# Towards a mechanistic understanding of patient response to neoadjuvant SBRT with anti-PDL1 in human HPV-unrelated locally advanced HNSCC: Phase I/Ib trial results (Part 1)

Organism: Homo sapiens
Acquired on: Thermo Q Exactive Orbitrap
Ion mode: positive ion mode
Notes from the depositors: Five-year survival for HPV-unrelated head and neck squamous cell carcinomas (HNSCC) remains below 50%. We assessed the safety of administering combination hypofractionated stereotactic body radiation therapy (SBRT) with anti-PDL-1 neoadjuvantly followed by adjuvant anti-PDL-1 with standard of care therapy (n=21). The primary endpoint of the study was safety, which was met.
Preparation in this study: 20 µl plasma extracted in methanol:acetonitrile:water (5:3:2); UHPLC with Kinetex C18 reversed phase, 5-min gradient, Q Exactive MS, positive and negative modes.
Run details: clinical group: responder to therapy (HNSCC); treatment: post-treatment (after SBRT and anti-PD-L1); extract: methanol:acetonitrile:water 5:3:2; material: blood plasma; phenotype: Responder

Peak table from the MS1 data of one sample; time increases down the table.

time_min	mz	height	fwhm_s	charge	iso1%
1.01	510.185	3.6e4	3	-	-
1.01	140.011	3.2e4	7	-	-
1.01	125.043	2.8e4	12	-	-
1.01	196.008	2.8e4	7	-	-
1.01	155.994	2.7e4	3	-	-
1.01	200.092	2.7e4	2	-	-
1.01	153.066	2.0e5	12	-	-
1.01	153.998	9.1e4	27	-	-
1.01	140.070	6.5e4	2	-	-
1.01	110.522	4.6e4	17	-	-
1.01	212.092	3.0e4	3	-	-
1.01	129.091	2.9e4	24	-	-
1.01	166.050	2.7e4	4	-	-
1.01	109.065	2.7e4	7	-	-
1.02	828.785	9.4e4	7	-	-
1.02	249.054	5.7e4	7	-	-
1.02	667.176	2.9e4	4	-	-
1.02	77.043	2.5e4	7	-	-
1.02	149.133	2.4e4	5	-	-
1.02	70.013	3.5e4	2	-	-
1.02	135.102	2.6e4	6	-	-
1.05	97.040	4.2e4	44	-	-
1.05	152.100	2.8e4	3	-	-
1.06	98.513	2.9e5	48	-	-
1.06	85.077	1.8e5	45	-	-
1.06	779.855	9.0e4	9	-	-
1.06	82.538	7.1e4	44	-	-
1.06	98.072	6.6e4	54	-	-
1.06	140.070	6.3e4	3	-	-
1.06	196.154	5.2e4	28	-	-
1.06	100.012	3.4e4	23	-	-
1.06	133.101	3.0e4	6	-	-
1.06	105.111	7.0e4	10	-	-
1.06	131.534	5.2e4	15	-	-
1.06	109.023	3.6e4	11	-	-
1.06	80.025	3.5e4	31	-	-
1.06	82.066	2.9e4	4	-	-
1.06	115.070	2.9e4	4	-	-
1.06	81.034	2.9e4	4	-	-
1.06	188.092	2.9e4	18	-	-
1.06	116.972	2.8e4	3	-	-
1.06	85.040	2.8e4	2	-	-
1.07	193.122	2.6e4	5	-	-
1.08	436.166	3.4e4	5	-	-
1.08	165.091	3.0e4	7	-	-
1.08	229.032	5.4e4	7	-	-
1.08	157.988	3.4e4	15	-	-
1.08	217.107	3.2e4	4	-	-
1.08	140.034	3.2e4	24	-	-
1.08	207.050	3.1e4	3	-	-
1.08	244.154	3.1e4	2	-	-
1.08	150.091	2.7e4	6	-	-
1.10	131.049	2.8e4	6	-	-
1.10	121.084	1.3e5	22	-	-
1.10	224.076	5.2e4	7	-	-
1.10	140.996	3.5e4	16	-	-
1.10	205.097	2.5e4	6	-	-
1.11	331.284	3.7e4	19	-	-
1.11	133.050	2.3e4	4	-	-
1.12	322.077	4.2e4	9	-	-
1.12	110.072	3.0e4	22	-	-
1.12	85.040	2.7e4	5	-	-
1.12	100.510	2.7e4	3	-	-
1.12	253.216	2.5e4	6	-	-
1.12	158.003	2.6e5	42	-	-
1.12	143.040	2.1e5	35	-	-
1.12	172.956	1.8e5	35	-	-
1.12	346.009	1.6e5	47	-	-
1.12	148.018	1.5e5	41	-	-
1.12	130.008	1.5e5	38	-	-
1.12	120.024	1.4e5	38	-	-
1.12	111.056	1.3e5	67	-	-
1.12	195.993	1.3e5	41	-	-
1.12	127.075	8.7e4	5	-	-
1.12	199.029	6.3e4	35	-	-
1.12	214.004	4.8e4	43	-	-
1.12	173.030	4.6e4	41	-	-
1.12	213.983	4.3e4	35	-	-
1.12	584.205	3.9e4	28	-	-
1.12	228.232	3.7e4	43	-	-
1.12	161.050	3.5e4	11	-	-
1.12	174.034	3.3e4	29	-	-
1.12	138.091	2.8e4	5	-	-
1.12	169.046	2.6e4	9	-	-
1.12	152.100	2.6e4	4	-	-
1.13	139.988	1.4e5	42	-	-
1.13	135.003	9.4e4	27	-	-
1.13	171.034	9.2e4	37	-	-
1.13	185.023	7.5e4	40	-	-
1.13	178.991	7.0e4	33	-	-
1.13	656.225	6.9e4	22	1	58
1.13	141.983	5.4e4	45	-	-
1.13	149.940	5.3e4	36	-	-
1.13	183.989	4.6e4	43	-	-
1.13	153.033	3.7e4	31	-	-
1.13	510.185	3.3e4	6	-	-
1.13	112.067	3.2e4	6	-	-
1.13	202.029	3.1e4	18	-	-
1.13	762.178	3.1e4	10	-	-
1.13	155.994	3.0e4	4	-	-
1.13	611.187	2.9e4	7	-	-
1.13	152.082	2.7e4	4	-	-
1.13	613.163	2.5e4	8	-	-
1.13	197.001	2.4e4	7	-	-
1.13	169.097	2.4e4	4	-	-
1.14	118.050	3.6e4	44	-	-
1.14	128.082	2.6e4	4	-	-
1.15	70.030	3.5e4	11	-	-
1.15	109.029	2.7e4	6	-	-
1.15	77.043	2.6e4	13	-	-
1.15	109.065	2.2e4	3	-	-
1.16	263.149	2.8e4	14	-	-
1.17	167.081	2.4e4	6	-	-
1.17	109.076	2.3e4	5	-	-
1.17	142.123	3.3e4	35	-	-
1.18	148.060	2.1e4	3	-	-
1.19	165.091	2.9e4	22	-	-
1.19	133.050	2.7e4	11	-	-
1.19	190.144	2.5e4	6	-	-
1.19	75.056	2.2e5	62	-	-
1.19	122.547	1.0e5	3	-	-
1.19	127.075	8.5e4	10	-	-
1.19	101.017	6.3e4	18	-	-
1.19	111.092	3.9e4	46	-	-
1.19	181.988	3.3e4	18	-	-
1.19	131.049	2.8e4	7	-	-
1.20	129.055	1.3e5	4	-	-
1.20	174.953	5.3e4	32	-	-
1.20	116.972	3.3e4	26	-	-
1.20	217.107	3.1e4	17	-	-
1.20	539.145	3.1e4	15	-	-
1.20	138.091	2.8e4	5	-	-
1.20	142.948	2.4e4	5	-	-
1.20	158.986	2.4e4	6	-	-
1.21	102.013	2.6e4	9	-	-
1.21	85.040	2.6e4	4	-	-
1.21	117.960	2.5e4	3	-	-
1.22	126.972	7.9e4	42	-	-
1.22	157.086	5.6e4	3	-	-
1.23	90.526	3.0e5	43	-	-
1.23	79.019	9.3e4	40	-	-
1.23	99.513	6.7e4	50	-	-
1.23	70.013	2.6e4	6	-	-
1.25	110.009	2.9e4	12	-	-
1.25	177.980	2.5e4	4	-	-
1.25	83.086	2.6e4	3	-	-
1.27	140.082	3.7e4	34	-	-
1.27	520.139	3.1e4	18	-	-
1.27	100.113	2.9e4	3	-	-
1.27	163.112	2.5e4	2	-	-
1.27	411.093	3.2e4	21	-	-
1.27	667.176	2.7e4	5	-	-
1.27	179.106	2.4e4	6	-	-
1.28	193.122	3.1e4	11	-	-
1.28	150.091	2.5e4	7	-	-
1.29	88.024	8.5e4	39	-	-
1.29	237.221	2.9e4	9	-	-
1.29	436.166	3.2e4	3	-	-
1.29	762.178	3.2e4	7	-	-
1.29	138.995	3.1e4	13	-	-
1.29	595.135	2.9e4	5	-	-
1.29	466.128	2.6e4	3	-	-
1.29	145.041	2.6e4	9	-	-
1.29	166.050	2.4e4	5	-	-
1.29	632.190	2.3e4	5	-	-
1.30	157.086	6.0e4	3	-	-
1.31	128.019	8.6e4	36	-	-
1.31	209.092	5.7e4	29	-	-
1.31	150.014	4.4e4	41	-	-
1.31	73.066	3.0e4	41	-	-
1.31	300.060	2.6e4	6	-	-
1.31	165.127	2.6e4	3	-	-
1.31	521.117	2.3e4	9	-	-
1.31	129.055	1.4e5	4	-	-
1.31	189.043	4.2e4	16	-	-
1.31	168.016	3.1e4	8	-	-
1.31	109.065	2.6e4	7	-	-
1.32	69.071	3.1e5	19	-	-
1.32	133.101	3.2e4	17	-	-
1.32	198.992	3.1e4	7	-	-
1.32	194.081	2.8e4	18	-	-
1.32	447.099	2.8e4	9	-	-
1.32	179.107	2.8e4	4	-	-
1.32	131.049	2.6e4	3	-	-
1.32	200.201	2.5e4	6	-	-
1.32	172.169	2.5e4	14	-	-
1.32	109.029	2.7e4	6	-	-
1.33	85.065	6.0e4	52	-	-
1.33	613.163	2.4e4	7	-	-
1.34	84.960	5.0e4	37	-	-
1.34	182.058	4.1e4	48	-	-
1.34	297.242	3.6e4	7	-	-
1.34	125.043	2.6e4	10	-	-
1.35	131.534	4.0e4	4	-	-
1.35	240.180	3.7e4	33	-	-
1.35	152.082	3.3e4	10	-	-
1.35	102.536	3.2e4	11	-	-
1.35	215.164	3.0e4	17	-	-
1.35	157.988	2.6e4	5	-	-
1.35	87.100	2.3e4	3	-	-
1.36	159.969	3.1e5	42	-	-
1.36	533.938	1.1e5	15	-	-
1.36	185.983	1.0e5	42	-	-
1.36	127.075	8.8e4	5	-	-
1.36	337.074	5.1e4	35	-	-
1.36	155.974	4.2e4	40	-	-
1.36	122.019	4.0e4	38	-	-
1.36	205.016	3.7e4	18	-	-
1.36	374.098	3.2e4	13	-	-
1.36	162.967	3.2e4	33	-	-
1.36	163.112	2.7e4	5	-	-
1.36	190.979	2.7e4	4	-	-
1.36	436.166	2.6e4	2	-	-
1.36	115.070	2.6e4	3	-	-
1.36	196.097	2.3e4	4	-	-
1.36	120.066	2.2e4	3	-	-
1.37	129.055	1.5e5	6	-	-
1.37	128.107	1.2e5	26	-	-
1.37	176.013	1.1e5	43	-	-
1.37	103.039	1.1e5	56	-	-
1.37	130.077	6.7e4	61	-	-
1.37	230.070	5.6e4	19	-	-
1.37	216.123	3.8e4	6	-	-
1.37	102.971	3.4e4	12	-	-
1.37	138.091	3.3e4	13	-	-
1.37	150.091	3.2e4	10	-	-
1.37	218.138	3.0e4	11	-	-
1.37	100.113	2.3e4	5	-	-
1.38	221.060	2.7e4	4	-	-
1.39	539.145	3.2e4	4	-	-
1.39	127.058	2.3e4	2	-	-
1.41	117.960	2.5e4	7	-	-
1.41	595.135	2.1e4	3	-	-
1.42	102.013	2.2e4	3	-	-
1.43	127.075	8.8e4	21	-	-
1.43	172.018	4.6e4	40	-	-
1.43	106.095	3.5e4	14	-	-
1.43	357.066	3.1e4	5	-	-
1.43	762.179	2.8e4	5	-	-
1.43	197.006	5.3e4	12	-	-
1.43	180.102	4.8e4	51	-	-
1.43	129.091	3.5e4	18	-	-
1.43	245.034	3.4e4	8	-	-
1.43	828.785	3.2e4	7	-	-
1.43	137.071	2.9e4	18	-	-
1.43	220.118	2.7e4	4	-	-
1.43	161.050	2.3e4	2	-	-
1.45	99.532	1.7e5	46	-	-
1.45	269.247	2.7e4	2	-	-
1.45	133.050	2.3e4	3	-	-
1.45	110.072	2.8e4	7	-	-
1.46	224.011	3.9e4	42	-	-
1.46	141.959	3.2e5	44	-	-
1.46	143.997	2.5e5	40	-	-
1.46	151.035	2.3e5	38	-	-
1.46	200.972	2.2e5	43	-	-
1.46	131.974	1.9e5	44	-	-
1.46	147.056	1.6e5	66	-	-
1.46	172.977	1.3e5	44	-	-
1.46	173.078	8.3e4	36	-	-
1.46	200.995	7.9e4	41	-	-
1.46	156.042	7.6e4	6	-	-
1.46	140.071	7.4e4	32	-	-
1.46	186.981	7.3e4	15	-	-
1.46	208.039	6.8e4	33	-	-
1.46	199.180	6.2e4	59	-	-
1.46	316.093	4.8e4	38	-	-
1.46	161.969	4.5e4	40	-	-
1.46	192.050	4.5e4	24	-	-
1.46	172.206	4.1e4	50	-	-
1.46	157.988	4.0e4	3	-	-
1.46	140.996	3.9e4	15	-	-
1.46	100.012	3.8e4	5	-	-
1.46	113.024	3.7e4	39	-	-
1.46	241.104	3.6e4	31	-	-
1.46	141.066	3.4e4	8	-	-
1.46	198.992	3.4e4	3	-	-
1.46	101.035	3.4e4	26	-	-
1.46	204.123	3.1e4	10	-	-
1.46	196.017	3.1e4	4	-	-
1.46	202.029	3.1e4	10	-	-
1.46	300.060	3.1e4	4	-	-
1.46	80.025	3.1e4	6	-	-
1.46	705.212	3.1e4	3	-	-
1.46	181.988	3.0e4	8	-	-
1.46	167.081	2.9e4	8	-	-
1.46	152.100	2.7e4	6	-	-
1.46	584.205	2.7e4	5	-	-
1.46	90.977	2.6e4	3	-	-
1.47	184.985	1.6e5	42	-	-
1.47	360.150	1.4e5	41	1	19
1.47	125.071	1.3e5	63	-	-
1.47	223.988	1.1e5	42	-	-
1.47	145.035	9.2e4	37	-	-
1.47	180.990	5.8e4	39	-	-
1.47	139.018	4.9e4	35	-	-
1.47	162.007	4.1e4	33	-	-
1.47	154.967	4.0e4	39	-	-
1.47	70.013	3.7e4	15	-	-
1.47	131.534	3.7e4	6	-	-
1.47	97.992	3.6e4	37	-	-
1.47	152.128	3.2e4	6	-	-
1.47	110.009	3.1e4	11	-	-
1.47	197.001	3.1e4	6	-	-
1.47	190.979	3.1e4	3	-	-
1.47	216.123	3.0e4	2	-	-
1.47	230.982	2.8e4	6	-	-
1.47	85.040	2.8e4	4	-	-
1.47	127.058	2.7e4	3	-	-
1.47	174.957	2.7e4	5	-	-
1.48	510.862	6.3e4	19	-	-
1.48	145.041	3.1e4	10	-	-
1.48	125.043	3.0e4	9	-	-
1.48	185.081	2.9e4	13	-	-
1.48	247.096	3.7e4	25	-	-
1.49	218.139	3.1e4	4	-	-
1.50	169.035	2.5e4	4	-	-
1.51	164.071	3.5e4	46	-	-
1.51	100.012	2.8e4	5	-	-
1.53	156.077	3.5e4	6	-	-
1.53	75.045	3.3e4	14	-	-
1.53	251.185	2.9e4	4	-	-
1.53	149.132	2.8e4	5	-	-
1.53	117.960	2.6e4	2	-	-
1.53	169.052	2.6e4	2	-	-
1.53	190.988	2.5e4	4	-	-
1.53	305.178	3.1e4	5	-	-
1.53	140.034	2.9e4	4	-	-
1.53	100.510	2.5e4	3	-	-
1.54	116.053	5.3e4	20	-	-
1.54	196.126	4.6e4	51	-	-
1.54	705.211	4.6e4	10	-	-
1.54	109.023	3.8e4	10	-	-
1.54	159.065	3.4e4	11	-	-
1.54	220.118	3.3e4	7	-	-
1.54	255.195	3.2e4	2	-	-
1.54	101.035	2.6e4	3	-	-
1.54	682.750	2.6e4	4	-	-
1.54	181.993	2.5e4	3	-	-
1.54	194.081	2.9e4	3	-	-
1.55	594.157	2.4e4	3	-	-
1.56	411.093	3.6e4	6	-	-
1.56	196.097	2.5e4	2	-	-
1.56	107.086	2.5e4	2	-	-
1.56	185.081	2.3e4	2	-	-
1.56	165.127	2.5e4	2	-	-
1.57	70.013	2.9e4	3	-	-
1.57	406.138	1.2e5	9	-	-
1.57	174.076	2.5e4	7	-	-
1.59	157.988	2.9e4	8	-	-
1.59	158.986	2.7e4	2	-	-
1.59	279.159	3.0e5	69	-	-
1.59	390.111	2.4e5	14	-	-
1.59	298.081	1.9e5	18	-	-
1.59	373.097	1.7e5	33	-	-
1.59	391.108	1.4e5	10	1	25
1.59	299.079	1.3e5	19	-	-
1.59	171.101	1.0e5	62	-	-
1.59	333.118	5.3e4	24	-	-
1.59	762.179	4.2e4	12	-	-
1.59	168.055	4.1e4	32	-	-
1.59	407.138	3.8e4	6	-	-
1.59	193.122	3.2e4	6	-	-
1.59	189.959	3.0e4	5	-	-
1.59	667.175	2.9e4	2	-	-
1.59	80.025	2.7e4	3	-	-
1.60	216.019	3.2e4	5	-	-
1.60	269.247	3.1e4	10	-	-
1.60	198.992	3.0e4	10	-	-
1.61	315.092	2.3e5	28	-	-
1.61	332.119	2.3e5	27	-	-
1.61	171.993	1.7e5	18	-	-
1.61	128.951	1.3e5	38	-	-
1.61	698.728	1.1e5	10	-	-
1.61	658.740	9.9e4	6	-	-
1.61	148.977	9.2e4	24	-	-
1.61	169.977	8.1e4	17	-	-
1.61	114.972	7.0e4	27	-	-
1.61	712.752	6.1e4	12	-	-
1.61	638.761	5.9e4	9	-	-
1.61	357.066	5.1e4	16	-	-
1.61	380.010	3.9e4	8	-	-
1.61	159.065	3.8e4	3	-	-
1.61	595.135	3.5e4	10	-	-
1.61	197.117	3.5e4	17	-	-
1.61	211.133	3.3e4	33	-	-
1.61	263.149	3.2e4	8	-	-
1.61	110.072	3.1e4	2	-	-
1.61	436.166	2.8e4	3	-	-
1.62	224.063	3.1e5	35	-	-
1.62	225.060	2.4e5	68	-	-
1.62	139.982	1.9e5	32	-	-
1.62	299.061	1.8e5	31	-	-
1.62	176.972	1.7e5	17	-	-
1.62	205.086	1.0e5	29	-	-
1.62	115.964	6.3e4	49	-	-
1.62	612.162	5.8e4	12	1	61
1.62	539.145	4.9e4	13	-	-
1.62	227.022	4.3e4	14	-	-
1.62	169.046	4.0e4	23	-	-
